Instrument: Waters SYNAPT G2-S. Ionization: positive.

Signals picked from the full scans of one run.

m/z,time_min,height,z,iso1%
115.411,12.97,5.0e2,-,-
180.451,12.98,5.8e2,-,-
115.677,13.02,5.3e2,-,-
115.765,13.02,4.9e2,-,-
114.139,13.03,6.0e2,-,-
114.132,13.03,5.4e2,-,-
115.313,13.05,6.6e2,-,-
115.713,13.05,6.4e2,-,-
182.679,13.05,6.0e2,-,-
114.210,13.05,5.5e2,-,-
115.292,13.05,5.5e2,-,-
182.643,13.09,7.0e2,-,-
182.984,13.09,6.3e2,-,-
182.692,13.09,5.8e2,-,-
114.136,13.14,8.9e2,-,-
180.564,13.14,5.0e2,-,-
115.391,13.15,5.8e2,-,-
113.969,13.15,5.4e2,-,-
115.689,13.15,5.4e2,-,-
182.588,13.15,5.2e2,-,-
115.815,13.20,6.8e2,-,-
181.976,13.20,5.4e2,-,-
180.585,13.20,5.3e2,-,-
124.024,13.22,3.8e3,-,-
115.361,13.22,6.7e2,-,-
115.836,13.22,5.7e2,-,-
114.100,13.23,7.6e2,-,-
115.749,13.23,6.7e2,-,-
114.053,13.23,5.2e2,-,-
114.182,13.25,6.0e2,-,-
182.971,13.25,5.1e2,-,-
114.059,13.25,5.1e2,-,-
161.980,13.27,1.4e3,-,-
180.448,13.27,6.5e2,-,-
115.756,13.29,6.9e2,-,-
114.203,13.29,5.6e2,-,-
125.025,13.30,1.2e3,-,-
182.639,13.30,7.1e2,-,-
114.063,13.30,5.7e2,-,-
182.563,13.30,5.3e2,-,-
115.731,13.30,5.1e2,-,-
180.412,13.32,7.0e2,-,-
182.694,13.32,5.9e2,-,-
218.930,13.34,9.4e2,-,-
114.090,13.34,7.8e2,-,-
115.790,13.34,5.8e2,-,-
115.738,13.35,6.3e2,-,-
101.008,13.35,5.8e2,-,-
316.906,13.35,5.0e2,-,-
182.749,13.37,5.6e2,-,-
140.002,13.37,5.4e2,-,-
115.770,13.39,6.9e2,-,-
180.490,13.39,5.8e2,-,-
115.812,13.39,5.7e2,-,-
115.653,13.39,5.0e2,-,-
126.022,13.41,9.5e2,-,-
120.953,13.41,6.0e2,-,-
180.974,13.42,1.2e3,-,-
115.759,13.42,7.3e2,-,-
115.713,13.42,5.8e2,-,-
136.931,13.44,7.8e2,-,-
115.830,13.47,5.8e2,-,-
126.054,13.47,4.9e2,-,-
182.739,13.52,5.7e2,-,-
182.148,13.54,6.7e2,-,-
180.499,13.54,5.5e2,-,-
115.836,13.59,5.2e2,-,-
143.030,13.62,9.4e2,-,-
316.905,13.66,5.0e2,-,-
299.110,13.69,1.1e3,-,-
401.119,13.74,8.2e2,-,-
142.035,13.74,7.9e2,-,-
315.083,13.75,8.9e2,-,-
297.143,13.81,2.2e4,1,17
236.149,13.81,9.5e2,-,-
685.200,13.82,1.1e3,-,-
212.237,13.82,5.0e2,-,-
299.149,13.87,5.2e2,-,-
758.219,13.96,2.8e3,1,70
832.238,14.02,2.9e3,1,81
514.532,14.11,2.4e3,1,46
836.234,14.13,6.3e2,-,-
486.506,14.31,5.5e2,-,-
832.246,14.48,1.0e3,1,57
751.237,14.56,5.4e2,-,-
612.178,14.73,5.2e2,-,-
550.626,14.77,1.7e3,1,47
759.225,14.77,8.7e2,-,-
761.225,14.78,5.0e2,-,-
362.367,14.81,5.0e2,-,-
687.204,14.83,5.3e2,-,-
486.504,14.97,8.3e2,1,44
761.217,14.98,6.2e2,-,-
832.242,15.02,1.1e3,1,83
536.163,15.11,5.1e2,-,-
612.181,15.17,6.5e2,1,51
610.181,15.22,1.4e3,-,-
362.368,15.23,6.4e2,-,-
687.200,15.27,6.4e2,-,-
169.134,15.30,5.4e2,-,-
751.229,15.32,7.5e2,1,61
833.243,15.32,7.4e2,-,-
684.200,15.35,2.4e3,-,-
459.474,15.35,8.3e2,-,-
685.201,15.40,1.6e3,-,-
182.190,15.45,7.0e2,-,-
268.300,15.59,6.4e2,-,-
761.218,15.62,7.8e2,-,-
612.181,15.63,7.5e2,-,-
611.183,15.70,9.4e2,-,-
832.238,15.72,8.7e2,-,-
306.306,15.72,6.5e2,-,-
686.199,15.82,1.2e3,-,-
459.473,15.82,7.8e2,1,21
832.239,15.89,9.9e2,-,-
362.368,15.89,7.6e2,-,-
761.221,15.89,5.7e2,-,-
169.133,15.90,5.3e2,-,-
758.218,15.92,1.8e3,-,-
710.204,15.94,8.6e2,-,-
687.202,16.02,5.7e2,-,-
124.087,16.13,7.9e2,-,-
285.334,16.22,1.0e3,-,-
208.169,16.26,8.9e2,-,-
612.185,16.26,5.2e2,-,-
751.230,16.33,7.7e2,1,53
833.239,16.33,5.8e2,-,-
487.505,16.33,5.0e2,-,-
362.370,16.51,6.4e2,-,-
143.037,16.69,5.3e2,-,-
268.299,16.71,5.4e2,-,-
182.190,16.71,5.3e2,-,-
799.245,16.78,5.4e2,1,65
458.470,16.81,1.8e3,-,-
285.334,16.86,1.0e3,-,-
799.253,16.91,5.1e2,-,-
182.998,17.06,1.1e3,-,-
262.980,17.12,5.7e2,-,-
833.240,17.12,5.3e2,1,59
685.208,17.20,5.3e2,-,-
133.064,17.20,5.0e2,-,-
226.010,17.26,4.3e3,-,-
278.951,17.26,1.4e3,-,-
101.008,17.28,2.3e3,-,-
126.022,17.30,3.7e3,-,-
284.046,17.30,1.6e3,-,-
267.036,17.30,7.1e2,-,-
142.034,17.32,5.6e3,-,-
420.965,17.32,1.1e3,1,30
308.013,17.32,8.0e2,-,-
369.022,17.32,5.9e2,-,-
198.976,17.33,1.1e3,1,23
286.043,17.35,1.5e3,-,-
375.213,17.37,7.1e2,-,-
125.025,17.38,4.3e3,-,-
144.032,17.38,1.6e3,-,-
145.027,17.38,7.2e2,-,-
184.996,17.38,5.1e2,-,-
285.041,17.40,3.3e3,-,-
268.033,17.40,7.6e2,-,-
429.238,17.42,5.4e2,-,-
243.019,17.44,1.7e3,-,-
833.234,17.44,5.8e2,-,-
369.018,17.45,9.0e2,-,-
228.009,17.47,9.0e2,-,-
466.995,17.47,5.6e2,-,-
124.024,17.50,2.3e4,-,-
225.009,17.50,1.4e4,-,-
182.998,17.50,1.3e3,-,-
244.021,17.50,7.0e2,-,-
287.039,17.52,1.1e3,-,-
258.997,17.52,9.2e2,-,-
266.035,17.53,2.0e3,-,-
367.019,17.53,1.7e3,-,-
362.368,17.53,8.0e2,-,-
183.999,17.53,5.5e2,-,-
227.007,17.57,4.2e3,-,-
383.998,17.57,9.6e2,-,-
464.998,17.57,9.4e2,-,-
436.940,17.57,7.6e2,1,28
368.021,17.58,9.7e2,-,-
245.017,17.60,6.9e2,-,-
731.134,17.60,5.2e2,-,-
241.988,17.64,3.1e3,-,-
382.997,17.64,2.6e3,-,-
224.025,17.64,6.5e2,-,-
307.011,17.65,2.1e3,-,-
165.050,17.65,6.8e2,-,-
610.183,17.67,6.4e2,-,-
404.989,17.70,7.9e2,-,-
240.986,17.72,1.6e4,-,-
480.975,17.72,9.5e2,1,40
309.010,17.72,7.2e2,-,-
525.007,17.72,5.6e2,-,-
323.990,17.74,6.7e2,-,-
143.039,17.74,5.5e2,-,-
257.967,17.74,5.5e2,-,-
143.030,17.77,3.9e3,-,-
340.987,17.77,6.8e2,1,21
833.240,17.78,6.0e2,-,-
399.976,17.78,6.0e2,-,-
384.995,17.80,1.1e3,-,-
496.951,17.90,5.5e2,-,-
242.984,18.05,2.7e3,-,-
436.939,18.05,5.3e2,-,-
287.044,18.05,5.2e2,-,-
751.229,18.07,7.4e2,1,47
301.019,18.09,1.2e3,-,-
540.983,18.12,5.8e2,-,-
540.988,18.14,5.1e2,-,-
398.974,18.17,1.8e3,-,-
102.968,18.17,5.9e2,-,-
420.968,18.19,7.1e2,-,-
228.006,18.21,5.4e2,-,-
832.241,18.22,5.8e2,1,81
322.988,18.24,2.5e3,-,-
324.986,18.30,6.3e2,-,-
145.027,18.32,5.9e2,-,-
257.967,18.49,6.8e2,-,-
244.020,18.51,5.1e2,-,-
832.240,18.53,6.4e2,-,-
324.984,18.53,5.8e2,-,-
414.951,18.54,9.1e2,-,-
384.995,18.54,6.3e2,-,-
496.953,18.54,5.2e2,-,-
759.218,18.57,9.3e2,-,-
208.170,18.57,5.6e2,-,-
214.953,18.61,6.7e2,-,-
262.982,18.61,5.6e2,-,-
340.986,18.61,5.0e2,-,-
400.971,18.62,5.1e2,-,-
256.963,18.64,8.5e3,-,-
143.038,18.64,5.9e2,-,-
686.198,18.66,7.6e2,-,-
262.979,18.68,6.4e2,-,-
464.999,18.68,6.3e2,-,-
550.626,18.68,5.2e2,-,-
140.001,18.71,2.7e3,1,8
833.236,18.74,6.2e2,-,-
104.992,18.80,6.3e2,-,-
338.966,18.81,1.6e3,-,-
760.216,18.88,9.3e2,1,22
159.007,18.96,1.3e3,-,-
420.966,19.05,6.6e2,-,-
550.625,19.11,5.4e2,-,-
286.044,19.21,5.4e2,-,-
158.012,19.28,1.1e3,-,-
143.036,19.28,7.0e2,-,-
480.979,19.40,5.3e2,-,-
758.218,19.41,1.3e3,-,-
833.234,19.43,5.9e2,-,-
760.220,19.45,7.5e2,-,-
710.201,19.45,6.6e2,-,-
610.179,19.46,7.0e2,1,22
258.994,19.70,5.4e2,-,-
761.219,19.70,5.3e2,-,-
759.210,19.87,6.9e2,-,-
834.233,19.89,6.4e2,-,-
832.235,19.97,8.4e2,-,-
833.235,19.98,7.2e2,-,-
258.996,20.10,5.1e2,-,-
834.237,20.25,5.4e2,-,-
144.032,20.29,8.9e2,-,-
685.205,20.30,7.0e2,-,-
686.200,20.34,5.6e2,-,-
832.243,20.50,5.8e2,-,-
685.199,20.59,1.0e3,-,-
833.238,20.61,7.1e2,-,-
832.234,20.64,8.2e2,-,-
143.036,20.74,6.3e2,-,-
382.999,21.01,5.2e2,-,-
362.369,21.09,6.3e2,-,-
834.234,21.11,6.2e2,-,-
459.472,21.13,7.6e2,-,-
751.229,21.18,8.4e2,-,-
760.215,21.18,8.2e2,-,-
158.012,21.20,6.5e2,-,-
759.227,21.41,6.4e2,-,-
515.541,21.43,5.6e2,-,-
301.018,21.48,5.7e2,-,-
459.473,21.56,6.9e2,-,-
398.975,21.56,5.2e2,-,-
284.045,21.73,5.1e2,-,-
760.211,21.80,7.4e2,-,-
338.966,21.90,6.1e2,-,-
104.992,21.90,5.6e2,-,-
833.238,21.92,7.2e2,-,-
710.203,21.97,9.6e2,1,34
834.236,22.02,6.3e2,-,-
752.233,22.04,5.8e2,-,-
610.183,22.10,5.6e2,-,-
751.231,22.15,9.5e2,-,-
338.967,22.33,5.3e2,-,-
550.627,22.44,6.0e2,-,-
751.231,22.69,8.8e2,-,-
685.200,22.77,9.6e2,-,-
710.203,22.83,7.9e2,-,-
751.221,22.87,5.3e2,-,-
834.237,22.96,6.1e2,-,-
759.224,23.21,8.0e2,-,-
686.191,23.23,5.2e2,-,-
752.231,23.23,5.2e2,-,-
610.181,23.26,7.2e2,-,-
268.300,23.58,5.1e2,-,-
751.237,23.68,5.2e2,-,-
710.203,23.78,8.2e2,1,30
760.223,23.80,5.0e2,-,-
686.198,23.87,9.7e2,-,-
194.153,24.00,6.0e2,-,-
459.473,24.01,7.6e2,-,-
751.233,24.03,8.5e2,-,-
832.235,24.03,7.4e2,-,-
307.012,24.05,6.3e2,-,-
686.197,24.12,7.3e2,-,-
760.209,24.12,5.6e2,-,-
751.228,24.17,1.0e3,-,-
752.232,24.25,6.0e2,-,-
550.625,24.30,5.4e2,-,-
710.202,24.59,8.1e2,-,-
710.203,24.79,7.7e2,-,-
